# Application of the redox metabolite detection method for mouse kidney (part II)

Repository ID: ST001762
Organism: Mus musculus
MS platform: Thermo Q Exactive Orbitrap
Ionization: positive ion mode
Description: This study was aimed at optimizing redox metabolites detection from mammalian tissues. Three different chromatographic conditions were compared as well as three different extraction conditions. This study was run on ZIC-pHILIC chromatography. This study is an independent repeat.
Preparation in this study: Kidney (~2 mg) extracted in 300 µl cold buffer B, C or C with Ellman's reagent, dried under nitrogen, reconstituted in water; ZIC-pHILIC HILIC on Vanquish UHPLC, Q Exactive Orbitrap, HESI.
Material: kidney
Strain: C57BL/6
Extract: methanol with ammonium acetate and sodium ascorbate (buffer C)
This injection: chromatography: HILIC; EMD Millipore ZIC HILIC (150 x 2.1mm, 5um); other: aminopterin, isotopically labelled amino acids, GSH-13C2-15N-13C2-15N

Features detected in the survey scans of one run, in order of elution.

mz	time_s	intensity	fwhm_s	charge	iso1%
171.100	391	1.1e5	28	-	-
178.086	391	1.0e5	13	-	-
218.113	393	7.1e5	15	-	-
231.000	393	2.2e5	18	-	-
445.009	393	1.4e5	16	-	-
325.160	393	1.3e5	15	-	-
263.171	393	1.2e5	13	-	-
488.185	393	1.2e5	22	-	-
182.081	393	1.1e5	16	-	-
169.134	393	8.6e4	10	-	-
141.091	393	8.1e4	33	-	-
244.092	394	1.3e6	21	-	-
508.276	394	8.6e5	19	1	36
112.050	394	7.2e5	21	-	-
365.078	394	5.7e5	13	-	-
275.160	394	4.8e5	19	-	-
516.426	394	4.5e5	132	-	-
734.570	394	4.2e5	77	-	-
838.165	394	4.0e5	19	1	33
704.578	394	3.9e5	76	-	-
806.570	394	3.1e5	71	-	-
488.395	394	2.8e5	102	-	-
424.201	394	2.2e5	25	-	-
426.199	394	2.2e5	18	-	-
342.213	394	2.2e5	22	-	-
159.076	394	2.1e5	21	-	-
245.082	394	2.1e5	22	-	-
289.212	394	2.0e5	18	-	-
290.100	394	1.9e5	13	-	-
464.373	394	1.7e5	49	-	-
415.042	394	1.5e5	73	-	-
111.055	394	1.4e5	18	-	-
138.013	394	1.3e5	12	-	-
572.488	394	1.2e5	67	-	-
759.572	394	1.0e5	41	-	-
322.071	394	1.0e5	6	-	-
340.394	394	9.7e4	70	-	-
245.149	394	9.2e4	24	-	-
348.105	394	9.0e4	9	-	-
121.966	394	8.5e4	27	-	-
336.068	394	8.2e4	7	-	-
346.160	394	8.1e4	7	-	-
284.197	396	4.7e5	47	-	-
544.457	396	3.4e5	71	1	42
198.087	396	3.3e5	18	-	-
265.014	396	2.5e5	16	-	-
224.992	396	2.4e5	16	-	-
466.203	396	2.3e5	19	-	-
395.048	396	2.3e5	10	-	-
343.161	396	2.2e5	19	-	-
430.108	396	2.0e5	12	-	-
186.112	396	1.9e5	24	-	-
481.153	396	1.5e5	18	-	-
417.029	396	1.3e5	13	-	-
245.186	396	1.2e5	15	-	-
238.092	396	1.2e5	31	-	-
175.108	396	1.2e5	21	-	-
312.992	396	1.2e5	15	-	-
476.197	396	1.2e5	19	-	-
192.106	396	1.1e5	21	-	-
214.180	396	1.1e5	84	-	-
149.117	396	1.0e5	40	-	-
298.096	396	1.0e5	80	-	-
192.032	396	9.5e4	15	-	-
289.175	397	2.9e5	18	-	-
261.054	397	2.7e5	31	-	-
279.064	397	2.0e5	22	-	-
286.996	397	2.0e5	16	-	-
406.182	397	2.0e5	24	-	-
423.027	397	1.9e5	15	-	-
310.071	397	1.6e5	12	-	-
465.169	397	1.3e5	15	-	-
275.123	397	1.1e5	19	-	-
247.166	397	9.4e4	24	-	-
377.132	397	9.2e4	9	-	-
430.122	397	8.2e4	6	-	-
245.096	399	1.3e5	21	-	-
307.059	399	1.1e5	19	-	-
340.148	400	1.8e5	18	-	-
457.181	400	1.2e5	31	-	-
282.221	400	8.6e4	44	-	-
318.166	402	1.0e6	16	1	16
224.113	402	8.7e5	22	1	10
174.998	402	5.3e5	19	-	-
166.086	402	4.4e5	38	-	-
229.154	402	3.7e5	21	-	-
256.129	402	3.1e5	19	-	-
322.187	402	3.0e5	27	-	-
245.161	402	2.4e5	22	-	-
269.113	402	2.3e5	33	-	-
297.144	402	2.0e5	19	-	-
310.059	402	1.9e5	24	-	-
126.055	402	1.6e5	43	-	-
247.042	402	1.5e5	16	-	-
173.092	402	1.5e5	28	-	-
206.066	402	1.2e5	43	-	-
195.061	402	1.1e5	27	-	-
333.165	402	8.7e4	22	-	-
245.076	403	2.1e5	15	-	-
228.134	403	1.4e5	24	-	-
